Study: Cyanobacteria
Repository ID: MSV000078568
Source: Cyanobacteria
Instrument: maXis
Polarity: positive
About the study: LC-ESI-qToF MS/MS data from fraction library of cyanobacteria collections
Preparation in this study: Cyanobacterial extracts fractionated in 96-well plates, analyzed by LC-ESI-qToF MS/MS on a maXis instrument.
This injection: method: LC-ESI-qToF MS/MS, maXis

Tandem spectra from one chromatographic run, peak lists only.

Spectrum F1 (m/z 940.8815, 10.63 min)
vs over 50% at m/z 522.5961,226.9474.
s 15 to 50% at m/z 523.5947,430.9083,524.6041.
m 4 to 15% at m/z 401.9417,396.3428,265.9575,634.8775,441.3150.

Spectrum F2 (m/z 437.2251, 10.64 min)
vs over 50% at m/z 252.8759,320.8648,257.9143,353.1505,184.8328,397.3675,432.2630,390.1792,391.7967,435.2185.

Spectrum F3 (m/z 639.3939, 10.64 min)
vs over 50% at m/z 637.4476,214.1220,636.4869,135.0422,183.9679,484.2185,229.1369,108.0827,364.9433,283.2685.

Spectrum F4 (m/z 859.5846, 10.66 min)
vs over 50% at m/z 441.2942.
s 15 to 50% at m/z 442.2967.
m 4 to 15% at m/z 443.2955,226.9491,315.1593.
w up to 4% at m/z 438.5072,508.5780,430.9091,483.3109,748.7108.

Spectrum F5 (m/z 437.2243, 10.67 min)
vs over 50% at m/z 435.3469,435.2144,394.0235,434.2779,184.8871,252.8712,361.3229,321.1643,385.4654,199.0891.

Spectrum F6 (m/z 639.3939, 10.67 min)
vs over 50% at m/z 226.9488,158.9597,504.2253,569.3175,348.2209,637.3790,158.9792,362.9326,333.9663,306.1383.

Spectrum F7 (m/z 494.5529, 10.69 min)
vs over 50% at m/z 226.9476,492.5515.
s 15 to 50% at m/z 261.1791,463.7830,492.4029,359.8700,491.3027,451.7911,229.0653,491.2130.

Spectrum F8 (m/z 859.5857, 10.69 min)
vs over 50% at m/z 441.2920.
s 15 to 50% at m/z 442.2970.
m 4 to 15% at m/z 226.9491,443.2924,508.5768.
w up to 4% at m/z 438.4969,444.3102,315.1571,439.2768,456.8327.

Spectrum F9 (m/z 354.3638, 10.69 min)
vs over 50% at m/z 354.3687.
s 15 to 50% at m/z 284.2924.
m 4 to 15% at m/z 285.2911,314.1850,135.9954,285.1245,352.1880,200.1935,352.3132,187.0510.

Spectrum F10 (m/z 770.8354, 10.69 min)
vs over 50% at m/z 226.9475,566.8796.
s 15 to 50% at m/z 702.8621,430.9158,362.9261,563.2688,136.0558,158.9619,324.0586,578.8598.

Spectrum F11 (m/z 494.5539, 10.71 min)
vs over 50% at m/z 226.9491,362.9187.
s 15 to 50% at m/z 463.7934,294.9355,270.3199,455.3344,289.8949,492.3058,242.2792,453.3039.

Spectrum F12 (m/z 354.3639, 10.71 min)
vs over 50% at m/z 354.3690.
s 15 to 50% at m/z 284.2933.
m 4 to 15% at m/z 143.1178,352.3228,217.0816,312.2460,346.8745,216.9438,316.1940,161.0455.

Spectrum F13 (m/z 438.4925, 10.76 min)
vs over 50% at m/z 436.1063,188.9956,391.7247,436.3400,333.0042,240.2621,226.9512,303.0754,372.1680,395.3375.

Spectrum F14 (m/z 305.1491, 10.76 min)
vs over 50% at m/z 303.0956,303.1391,121.0953.
s 15 to 50% at m/z 145.1012,297.3130,107.9665,269.1833,303.1705.

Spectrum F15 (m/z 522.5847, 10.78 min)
vs over 50% at m/z 520.5768.
s 15 to 50% at m/z 270.3117,441.3020,442.2982,478.3092,519.5692,485.2945,457.3360,341.4210,270.2753.

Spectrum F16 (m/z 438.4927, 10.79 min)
vs over 50% at m/z 315.1536,214.2538.
s 15 to 50% at m/z 188.9872,367.6542,216.9292,270.3043,199.1457,435.3448,186.8916,436.4092.

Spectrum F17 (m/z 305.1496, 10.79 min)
vs over 50% at m/z 303.0976,303.1339.
s 15 to 50% at m/z 237.0426,151.9924,129.0474,303.3072.

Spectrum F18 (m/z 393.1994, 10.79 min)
vs over 50% at m/z 105.0415,226.9509,351.1470,377.3190,376.1986,391.2004,390.1933,391.3438,158.9659,198.9350.

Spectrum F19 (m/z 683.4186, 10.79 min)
vs over 50% at m/z 226.9541,681.4037,137.1220,614.3364.
s 15 to 50% at m/z 545.0465,253.8760,488.7954,560.3002,681.5067,289.0822.

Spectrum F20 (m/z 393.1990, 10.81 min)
vs over 50% at m/z 226.9582,176.0844,280.0276,327.2181,181.0285,391.1458,350.1411,345.3125,120.9858,158.9586.

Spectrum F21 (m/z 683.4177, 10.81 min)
vs over 50% at m/z 613.3649,320.8657,681.4526,362.9304,680.3441,376.8711,619.4714,311.2835,505.3654,653.4835.

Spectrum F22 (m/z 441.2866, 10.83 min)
vs over 50% at m/z 439.5031,438.5009.
m 4 to 15% at m/z 438.2360,215.2560,438.8157,214.2508,439.2879,315.1570,399.2415.
w up to 4% at m/z 439.1461.

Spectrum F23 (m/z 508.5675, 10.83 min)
vs over 50% at m/z 441.2980.
s 15 to 50% at m/z 442.2903,427.2981,260.8918,270.3134,437.2440,303.2281,306.8840,476.3658,115.9643.

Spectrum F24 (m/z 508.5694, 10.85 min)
vs over 50% at m/z 441.2938.
s 15 to 50% at m/z 467.3271,437.2342,442.2953,505.3824,506.5225.
m 4 to 15% at m/z 469.3215,158.9583,352.8875,252.8782.

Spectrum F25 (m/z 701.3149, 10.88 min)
vs over 50% at m/z 430.9126,226.9495,657.2951.
s 15 to 50% at m/z 362.9227,656.2939,158.9631,541.2137,571.3592,498.9007,658.2905.

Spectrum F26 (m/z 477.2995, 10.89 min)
vs over 50% at m/z 475.2697,207.0279,301.1448,256.2997,419.2308,435.3357,475.3436,155.9589,343.9119,397.1677.

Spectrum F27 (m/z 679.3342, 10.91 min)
vs over 50% at m/z 677.4937,559.2706,634.3221,663.4503,549.2934,560.2805.
s 15 to 50% at m/z 540.8779,597.3359,472.9281,675.9335.

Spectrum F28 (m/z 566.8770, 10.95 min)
vs over 50% at m/z 226.9501,362.9255,158.9601.
s 15 to 50% at m/z 522.5491,430.9194,294.9337,564.2963,563.3175,564.6458,431.9052.

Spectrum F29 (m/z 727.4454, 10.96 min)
vs over 50% at m/z 226.9470.
s 15 to 50% at m/z 699.5876,686.4384,456.8310,320.8595,352.9059,298.1436,409.1403,454.8662,573.1597.

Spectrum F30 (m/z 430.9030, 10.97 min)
vs over 50% at m/z 226.9489.
s 15 to 50% at m/z 429.3098.
m 4 to 15% at m/z 158.9610,415.2535,227.9491,197.9701,133.0845,228.9531,311.2895,429.1647.

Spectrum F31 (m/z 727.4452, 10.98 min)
vs over 50% at m/z 226.9499,685.4380,320.8737,184.8885,252.8712,725.4435.
s 15 to 50% at m/z 657.3552,524.8105,686.4417,725.4085.

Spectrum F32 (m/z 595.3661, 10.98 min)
vs over 50% at m/z 226.9509,525.2967.
s 15 to 50% at m/z 593.3603,173.0726,526.2895,243.1143,171.0597,356.9136,306.1487,268.3210.

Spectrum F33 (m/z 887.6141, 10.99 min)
vs over 50% at m/z 455.3111.
s 15 to 50% at m/z 456.3101,226.9486.
m 4 to 15% at m/z 455.4912,189.0141,441.2907,472.2935,315.1749,884.8925,158.9639.

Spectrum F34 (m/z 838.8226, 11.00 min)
vs over 50% at m/z 226.9499.
s 15 to 50% at m/z 566.8915,634.8723,702.8597,430.9120,498.9037,455.3119.
m 4 to 15% at m/z 438.5070,362.9165,771.4797.

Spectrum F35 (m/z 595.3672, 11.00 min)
vs over 50% at m/z 593.3572,226.9538,593.5143,525.2780,593.4110.
s 15 to 50% at m/z 294.9416,254.3168,252.8746,555.3261,564.8453.

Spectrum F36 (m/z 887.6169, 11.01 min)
vs over 50% at m/z 455.3061.
s 15 to 50% at m/z 456.3087.
m 4 to 15% at m/z 158.9630,226.9467,651.8497,265.9620,422.8772,441.2927,702.8745,457.3055.

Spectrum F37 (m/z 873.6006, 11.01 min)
vs over 50% at m/z 438.5038,455.3076.
s 15 to 50% at m/z 226.9488,439.5003,441.2935,456.3155,430.9222.
m 4 to 15% at m/z 265.9586,838.8640,566.8945.

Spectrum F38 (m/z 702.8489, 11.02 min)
vs over 50% at m/z 226.9501.
s 15 to 50% at m/z 430.9153,158.9621,362.9280,498.9013.
m 4 to 15% at m/z 294.9312,129.9875,566.8915,699.4001,551.3452.

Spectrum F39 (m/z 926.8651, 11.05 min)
vs over 50% at m/z 494.5630.
s 15 to 50% at m/z 495.5703,226.9498.
m 4 to 15% at m/z 362.9265,923.0257,261.1498,509.5819,412.8910,441.2809,922.0394.

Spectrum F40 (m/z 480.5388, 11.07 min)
vs over 50% at m/z 441.2981.
s 15 to 50% at m/z 226.9628,478.4853,254.2831,478.9225,154.1125,439.2244,129.9851,275.1643,231.1741.

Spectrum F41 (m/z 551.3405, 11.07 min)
vs over 50% at m/z 481.2551,158.9659,548.3390,482.2551,340.3589,549.4662,153.0666.
s 15 to 50% at m/z 533.4637,122.1013,151.1250.

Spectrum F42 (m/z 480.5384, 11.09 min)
vs over 50% at m/z 441.2998,442.3096,228.2603,433.3257,478.2820,352.8016,256.2931,411.2127,201.1140,135.0881.

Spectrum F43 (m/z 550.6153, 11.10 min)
vs over 50% at m/z 550.6229.
s 15 to 50% at m/z 298.3424.
m 4 to 15% at m/z 122.0961,140.0934,481.2634,482.2623,548.3497,481.2186,299.3432,547.5219.

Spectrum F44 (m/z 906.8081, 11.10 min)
vs over 50% at m/z 226.9480.
s 15 to 50% at m/z 903.5612,634.8832,904.5690,702.8521,494.5576,362.9208,566.8903.
m 4 to 15% at m/z 498.9016,593.8625.

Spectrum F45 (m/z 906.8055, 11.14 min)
vs over 50% at m/z 226.9504.
s 15 to 50% at m/z 634.8703,494.5635,362.9266,904.5616,903.5553,498.8899,770.8417,456.3204,430.9042.

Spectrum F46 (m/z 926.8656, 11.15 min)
vs over 50% at m/z 494.5633.
s 15 to 50% at m/z 495.5648,226.9535,265.9686.
m 4 to 15% at m/z 509.5753,522.5906,496.5441,456.8282,793.0912,488.7658.

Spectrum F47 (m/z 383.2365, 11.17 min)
vs over 50% at m/z 342.2191.
s 15 to 50% at m/z 344.2166,315.2081,343.2202,217.1025,317.2078.
m 4 to 15% at m/z 345.2244,189.0723,383.2375,175.0518.

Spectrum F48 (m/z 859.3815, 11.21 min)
vs over 50% at m/z 226.9495,438.5038,439.5063,494.5703,441.2939.
s 15 to 50% at m/z 311.9343,855.6257,430.9134,857.1486,129.9879.

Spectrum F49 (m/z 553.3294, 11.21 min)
vs over 50% at m/z 497.2771.
s 15 to 50% at m/z 498.2784,551.3534,550.6255.
m 4 to 15% at m/z 441.2159,442.2118,499.2892,551.6310.
w up to 4% at m/z 282.3145,500.2862.

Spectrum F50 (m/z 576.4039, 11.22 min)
vs over 50% at m/z 520.3541,475.2982,363.1704,476.2961,307.1073.
s 15 to 50% at m/z 251.0428,521.3588,419.2379.
m 4 to 15% at m/z 420.2325,574.5494.

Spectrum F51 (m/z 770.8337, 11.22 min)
vs over 50% at m/z 226.9484,498.9044,362.9255,430.9148.
s 15 to 50% at m/z 566.8862,227.9541,634.8746,767.3024,567.9075,343.1751.

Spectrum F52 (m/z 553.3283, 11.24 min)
vs over 50% at m/z 497.2778.
s 15 to 50% at m/z 551.3548,498.2800,550.6270.
m 4 to 15% at m/z 551.6316,499.2857,441.2198.
w up to 4% at m/z 442.2259,550.3510,362.9241.

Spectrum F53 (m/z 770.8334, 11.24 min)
vs over 50% at m/z 226.9509.
s 15 to 50% at m/z 158.9602,634.8768,498.8993,566.8983,362.9277,430.9149,500.9005,123.1102,767.5117.

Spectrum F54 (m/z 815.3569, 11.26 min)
vs over 50% at m/z 226.9472.
s 15 to 50% at m/z 320.8620,813.5861,455.3078,340.9801,302.9851,456.8342,133.9868,156.1106,669.3049.

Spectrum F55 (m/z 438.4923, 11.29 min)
vs over 50% at m/z 371.1569,242.2733,253.8704,406.2211,144.0761,205.1896,419.4041,286.3127,183.1709,353.1140.

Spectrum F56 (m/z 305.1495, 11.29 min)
vs over 50% at m/z 129.9869,282.2856,303.1490,136.0700,303.1001,119.0836,302.7101.

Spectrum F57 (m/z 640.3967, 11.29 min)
vs over 50% at m/z 236.9926,637.4128,520.5994,122.0900,637.3073,367.1415,311.2854,638.4109,499.3092,165.0170.

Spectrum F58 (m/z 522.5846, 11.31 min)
vs over 50% at m/z 522.5920.
m 4 to 15% at m/z 270.3084.
w up to 4% at m/z 520.5776,320.8580,270.2752,226.9469,388.8420,519.3303,271.3090,458.9359.

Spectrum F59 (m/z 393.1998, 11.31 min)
vs over 50% at m/z 226.9566.
s 15 to 50% at m/z 108.0073,107.9639,328.9938,377.3406,69.9692,391.1792,222.9735,322.1595,256.9605.

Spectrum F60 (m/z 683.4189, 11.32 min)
vs over 50% at m/z 683.4273.
m 4 to 15% at m/z 226.9466,593.2232,595.2357,621.2237,680.5071,681.5725,418.1373,670.2753,122.0954.

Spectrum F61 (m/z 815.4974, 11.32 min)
vs over 50% at m/z 815.5057.
s 15 to 50% at m/z 226.9466,362.9223.
m 4 to 15% at m/z 200.9832,354.8965,158.9601,239.0745,258.1008,359.8594,545.4161.

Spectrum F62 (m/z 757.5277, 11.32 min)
vs over 50% at m/z 757.5389.
s 15 to 50% at m/z 158.9583,226.9482,755.4407,469.9192.
m 4 to 15% at m/z 430.9092,677.4363,304.7879,113.0394,311.2538.

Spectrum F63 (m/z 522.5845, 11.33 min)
vs over 50% at m/z 270.3137,520.5827.
s 15 to 50% at m/z 184.8866,240.2732,520.4848,226.2564,460.7574,231.2112,462.0442,433.2271.

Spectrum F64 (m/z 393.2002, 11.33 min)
vs over 50% at m/z 393.2058.
m 4 to 15% at m/z 226.9439,329.1441,257.0676,191.0895,261.0978,391.2606,391.0913,391.3196.

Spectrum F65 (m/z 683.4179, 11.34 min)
vs over 50% at m/z 681.4939,226.9486,613.3331,650.9226.
s 15 to 50% at m/z 494.5428,615.3428,217.1174,681.5428,681.4152,294.9374.

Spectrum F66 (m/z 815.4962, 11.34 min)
vs over 50% at m/z 226.9483.
s 15 to 50% at m/z 543.9658,811.4811,122.0922,109.1009,320.8698,404.2445,557.3917,797.6044,693.7530.

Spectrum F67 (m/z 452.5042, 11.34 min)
vs over 50% at m/z 218.1245,297.3340,369.1719,296.1511,437.4839,449.3531,271.0484,396.8195,449.1971,381.2972.

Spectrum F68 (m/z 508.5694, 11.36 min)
vs over 50% at m/z 271.3279,421.2267,469.3340,270.3176,471.3420,441.2932,226.9482,506.5353,461.3873,97.1035.

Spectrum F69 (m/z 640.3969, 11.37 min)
vs over 50% at m/z 226.9515,637.4485,636.6282,134.9986,469.9689,283.2644,520.5866,638.5923,575.5198,606.8184.

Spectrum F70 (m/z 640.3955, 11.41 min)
vs over 50% at m/z 638.7245,283.2666,333.9485,637.4045,226.9456,401.9413,569.3109,239.2477,179.1051,616.7288.

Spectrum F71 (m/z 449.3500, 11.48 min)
vs over 50% at m/z 447.3749,446.2474,334.3014,446.3118,423.8725,383.0897,229.2563,429.3772,447.1793,118.1108.

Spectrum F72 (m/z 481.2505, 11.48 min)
vs over 50% at m/z 441.2925.
s 15 to 50% at m/z 444.3028,442.2947,151.1420,443.3244,209.2271,438.3976,342.2561,479.3763,256.3013.

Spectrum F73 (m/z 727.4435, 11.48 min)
vs over 50% at m/z 226.9514,685.4234,488.8654,297.2368,686.3522.
s 15 to 50% at m/z 214.1268,535.1017,686.4423,252.8763,294.9469.

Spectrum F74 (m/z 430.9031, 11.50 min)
vs over 50% at m/z 226.9498.
m 4 to 15% at m/z 429.3144,158.9658,294.9366,428.2774,265.9588,184.8913.
w up to 4% at m/z 331.4114,129.9853,429.2429.

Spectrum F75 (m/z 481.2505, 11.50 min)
vs over 50% at m/z 441.2932.
s 15 to 50% at m/z 479.2495,442.2964,479.1950,242.9350,334.6696,403.2719,155.0406,433.1517,479.4416.

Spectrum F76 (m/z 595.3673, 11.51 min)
vs over 50% at m/z 525.2828,226.9472,593.3569,538.5840,184.8847,592.4518.
s 15 to 50% at m/z 253.8743,133.0829,282.3122,362.9223.

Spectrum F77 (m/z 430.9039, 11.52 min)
vs over 50% at m/z 226.9488.
s 15 to 50% at m/z 429.3159,158.9618,429.2846.
m 4 to 15% at m/z 429.1857,428.2280,428.2794,227.9505,362.9244,149.0244.

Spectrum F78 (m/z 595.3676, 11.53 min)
vs over 50% at m/z 226.9528,525.2928,593.4696,158.9643,362.9271,282.3149,357.2230,142.0651.
s 15 to 50% at m/z 593.3630,230.1134.

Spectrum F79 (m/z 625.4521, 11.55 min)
vs over 50% at m/z 625.4605.
s 15 to 50% at m/z 623.3677.
m 4 to 15% at m/z 310.1974,177.1156,282.3160,226.9567,420.8887,285.1562,623.5096,423.9339.

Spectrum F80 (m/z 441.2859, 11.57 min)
vs over 50% at m/z 438.5007,439.5041.
s 15 to 50% at m/z 438.2342.
m 4 to 15% at m/z 439.2322,438.2779,315.1511,315.1055,434.2505,129.0906,398.3670.

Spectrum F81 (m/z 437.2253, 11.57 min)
vs over 50% at m/z 437.2317.
s 15 to 50% at m/z 320.8694.
m 4 to 15% at m/z 252.8773,435.3615,188.9875,434.7609,197.9709,242.1696,324.9181,184.8897.

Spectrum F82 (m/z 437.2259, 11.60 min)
vs over 50% at m/z 435.3437,371.1664,359.1895,242.2871,434.3472,186.2122,226.2590,320.8650,214.2495,305.1580.

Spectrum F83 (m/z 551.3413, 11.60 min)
vs over 50% at m/z 481.2625.
s 15 to 50% at m/z 298.3504,549.3648,483.2976,192.1471,226.2470,418.0459,519.8394,226.9481,549.4283.

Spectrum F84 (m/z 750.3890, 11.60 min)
vs over 50% at m/z 709.3796,710.3824.
s 15 to 50% at m/z 711.3767,712.3813,746.8438,226.9510,747.8505.
m 4 to 15% at m/z 693.3600,695.3452,713.3779.

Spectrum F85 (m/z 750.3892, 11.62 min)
vs over 50% at m/z 709.3805,711.3798.
s 15 to 50% at m/z 710.3831,712.3821,746.8442.
m 4 to 15% at m/z 693.3538,226.9516,747.8492,158.9598,653.3156.

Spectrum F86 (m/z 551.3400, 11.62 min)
vs over 50% at m/z 481.2624,549.5920,298.3423,549.3892,482.2584,254.2788,503.2338.
s 15 to 50% at m/z 287.1563,516.3320,122.0959.

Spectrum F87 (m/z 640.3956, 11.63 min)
vs over 50% at m/z 569.3063,638.2209,283.2550,621.6719,298.0233,122.0937,336.9266,620.6613,638.6824,353.0741.

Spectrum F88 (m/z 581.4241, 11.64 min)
vs over 50% at m/z 226.9465,579.3455,541.4198,379.9283,255.2774.
s 15 to 50% at m/z 254.2787,544.6953,510.4578,271.1403,301.1733.

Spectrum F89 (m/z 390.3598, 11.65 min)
vs over 50% at m/z 177.1163,388.2500,325.0622,371.2295,261.1173,133.0810,342.3938,388.3916,370.3433,184.8706.

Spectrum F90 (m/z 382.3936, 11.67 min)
vs over 50% at m/z 195.0580,232.1259,107.9666,380.1863,171.0266,215.0488,379.4221,158.1167,339.1637.

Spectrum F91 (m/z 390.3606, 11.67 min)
vs over 50% at m/z 207.1342,252.8786,301.1073,335.7013,388.2011,283.1776,331.1728,371.2244,323.2414,317.0838.

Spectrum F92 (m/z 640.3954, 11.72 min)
vs over 50% at m/z 158.9646,638.3806,569.3061,637.4341,233.0728,570.3320,638.6219,557.2099,283.2688,200.0992.

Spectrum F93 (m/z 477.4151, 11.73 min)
vs over 50% at m/z 411.3703,477.4205,204.0611,270.3079,475.3634,229.1363,382.4129,184.8895,475.3279,469.5610.

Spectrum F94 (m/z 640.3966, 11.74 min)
vs over 50% at m/z 569.3239,311.2911,638.3855,637.9179,362.9217,158.9670,323.2224,166.0931,226.9506,449.5455.

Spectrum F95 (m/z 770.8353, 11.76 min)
vs over 50% at m/z 226.9505.
s 15 to 50% at m/z 430.9125,158.9610,498.8995,566.8823,634.8703.
m 4 to 15% at m/z 227.9536,702.8545,362.9244,265.9675.

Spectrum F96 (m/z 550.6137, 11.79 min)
vs over 50% at m/z 548.5656,235.1251,298.3440,503.2410.
s 15 to 50% at m/z 207.0947,243.9379,173.0704,240.2619,481.2618,504.2603.

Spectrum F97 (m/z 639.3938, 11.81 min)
vs over 50% at m/z 569.3167,637.5124,226.9557,636.5045,333.9427,570.3177,401.9211,506.3917,177.1111,376.2192.

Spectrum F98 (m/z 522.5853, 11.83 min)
vs over 50% at m/z 520.6852,520.6967,252.9349,519.5942,184.9312,254.2069,280.9916,380.0752.
s 15 to 50% at m/z 187.1163,445.3507.

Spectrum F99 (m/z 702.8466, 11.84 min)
vs over 50% at m/z 227.0030,431.0163.
s 15 to 50% at m/z 363.0116,159.0003,345.2456,567.0191,699.5427,289.1673,346.2458.
m 4 to 15% at m/z 635.0298.

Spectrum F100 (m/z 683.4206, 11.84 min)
vs over 50% at m/z 227.0031,243.9998,371.2746,613.4737,215.1760,356.1583,233.0284,483.4442,515.0507.
s 15 to 50% at m/z 308.9847.

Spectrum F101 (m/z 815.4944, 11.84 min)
vs over 50% at m/z 227.0030,813.8253,813.7626,431.0196,266.0176,217.0694.
s 15 to 50% at m/z 812.7478,630.4673,813.6658,305.1859.

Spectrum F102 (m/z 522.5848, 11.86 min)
vs over 50% at m/z 520.6699,520.7062,388.9568.
s 15 to 50% at m/z 519.4492,481.4706,338.2918,227.0084,491.3940,252.9293,191.1844.

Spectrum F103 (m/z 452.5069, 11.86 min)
vs over 50% at m/z 215.0211,450.8494,385.3282,109.1248,266.0237,252.9324,216.1786,310.8769,449.8735,449.3164.

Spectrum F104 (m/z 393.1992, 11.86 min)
vs over 50% at m/z 391.2784,159.0008.
s 15 to 50% at m/z 261.2467,185.1039,305.2935,362.2737,257.0265,304.3690,226.9991,391.3771.

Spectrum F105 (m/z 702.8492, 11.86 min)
vs over 50% at m/z 227.0041,431.0154.
s 15 to 50% at m/z 363.0099,158.9987,567.0255,345.2389,499.0110,402.0388,432.0199,699.6595.

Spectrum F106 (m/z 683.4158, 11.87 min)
vs over 50% at m/z 681.5775,158.9993,613.4853,122.1319,356.2670,445.4008,207.0861,651.3109,614.4883,226.9987.

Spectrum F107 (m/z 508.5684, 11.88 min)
vs over 50% at m/z 257.2992,437.2330,186.7769,199.0946,398.9255,506.1288,481.5166,156.0703,97.1046,242.3048.

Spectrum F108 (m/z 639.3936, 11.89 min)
vs over 50% at m/z 639.4019.
s 15 to 50% at m/z 569.3193.
m 4 to 15% at m/z 362.9233,437.1610,637.5620,635.6085,540.6720,331.1893,60.9625,513.2150.

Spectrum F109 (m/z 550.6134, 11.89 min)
vs over 50% at m/z 207.0983,481.2576.
s 15 to 50% at m/z 291.1881,548.5621,547.3311,149.0918.
m 4 to 15% at m/z 254.3037,482.2604,548.8287,292.1953.

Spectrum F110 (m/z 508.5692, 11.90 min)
vs over 50% at m/z 265.9510,438.2381,243.1157,506.5799,256.2913,441.2827,439.2508,215.0827,506.5421,129.9839.

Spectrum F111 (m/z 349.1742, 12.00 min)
vs over 50% at m/z 347.1649,347.2494,83.8664.
s 15 to 50% at m/z 279.1297,347.1221,339.0872,173.0763,282.9569,283.2182,218.1189.

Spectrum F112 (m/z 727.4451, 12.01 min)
vs over 50% at m/z 686.4445,685.4316,158.9665.
s 15 to 50% at m/z 226.9482,252.8777,451.0302,140.0703,285.0769,723.4533,119.0901.

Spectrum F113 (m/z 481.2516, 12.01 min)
vs over 50% at m/z 441.3013.
s 15 to 50% at m/z 442.2906,479.5371,263.0668,247.0730,479.2521,189.0536,290.1875,282.9536,362.9536.

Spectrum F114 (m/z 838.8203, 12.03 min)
vs over 50% at m/z 226.9495,430.9133.
s 15 to 50% at m/z 566.8878,362.9220,634.8777,498.9120,294.9359.
m 4 to 15% at m/z 770.8370,702.8696,158.9626.

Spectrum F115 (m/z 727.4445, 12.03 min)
vs over 50% at m/z 685.4364,686.4381.
s 15 to 50% at m/z 226.9499,362.9205,657.3722.
m 4 to 15% at m/z 421.8893,528.8557,342.1766,407.0430,197.9740.

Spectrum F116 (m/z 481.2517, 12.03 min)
vs over 50% at m/z 441.2983,479.2624.
s 15 to 50% at m/z 479.4008,317.0948,479.5372,413.3072,300.2587,311.2185,347.1910,375.3164.

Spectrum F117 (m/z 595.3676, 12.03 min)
vs over 50% at m/z 525.2921,526.2864,538.5889,252.8726,388.8512,254.2767,456.8305,282.3091,294.9331,285.3357.

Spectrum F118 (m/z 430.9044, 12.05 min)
vs over 50% at m/z 226.9492.
s 15 to 50% at m/z 158.9607.
m 4 to 15% at m/z 429.3142,294.9388,429.1746,227.9601,429.2645,293.2041.
w up to 4% at m/z 362.9167,428.2935.
